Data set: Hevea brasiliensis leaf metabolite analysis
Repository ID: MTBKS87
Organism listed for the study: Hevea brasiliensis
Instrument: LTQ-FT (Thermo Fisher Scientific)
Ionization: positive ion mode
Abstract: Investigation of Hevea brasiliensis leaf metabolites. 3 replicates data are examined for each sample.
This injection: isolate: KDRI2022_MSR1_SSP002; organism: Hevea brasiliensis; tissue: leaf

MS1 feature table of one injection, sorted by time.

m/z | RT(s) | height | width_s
380.032 | 2193 | 6.2e4 | 10
235.180 | 2198 | 1.3e5 | 11
380.032 | 2201 | 4.8e4 | 8
637.226 | 2206 | 3.7e4 | 8
235.180 | 2210 | 1.2e5 | 33
380.032 | 2212 | 5.3e4 | 11
235.181 | 2213 | 1.2e5 | 6
308.001 | 2213 | 5.8e4 | 88
377.042 | 2213 | 3.6e4 | 18
655.167 | 2215 | 1.3e5 | 8
607.216 | 2219 | 1.7e5 | 7
602.260 | 2219 | 5.9e4 | 9
549.212 | 2219 | 5.5e4 | 7
833.300 | 2229 | 3.6e4 | 10
235.181 | 2233 | 1.2e5 | 11
380.032 | 2233 | 5.8e4 | 12
377.042 | 2233 | 4.2e4 | 24
633.293 | 2238 | 3.9e4 | 8
380.032 | 2240 | 4.8e4 | 8
607.216 | 2241 | 7.6e4 | 7
1030.393 | 2247 | 5.0e4 | 10
1035.348 | 2247 | 4.1e4 | 10
633.293 | 2252 | 3.1e5 | 7
655.274 | 2252 | 6.3e4 | 7
633.265 | 2252 | 5.3e4 | 7
235.181 | 2264 | 1.1e5 | 6
380.032 | 2267 | 5.5e4 | 14
377.042 | 2267 | 3.7e4 | 17
378.026 | 2267 | 3.5e4 | 347
380.032 | 2278 | 5.0e4 | 20
377.042 | 2278 | 3.5e4 | 11
667.237 | 2279 | 6.8e4 | 7
662.281 | 2279 | 4.5e4 | 7
627.244 | 2279 | 4.1e4 | 10
308.002 | 2279 | 3.7e4 | 7
235.181 | 2281 | 1.3e5 | 23
235.181 | 2288 | 1.1e5 | 6
833.301 | 2293 | 7.9e4 | 8
308.001 | 2296 | 6.0e4 | 54
380.032 | 2296 | 5.2e4 | 19
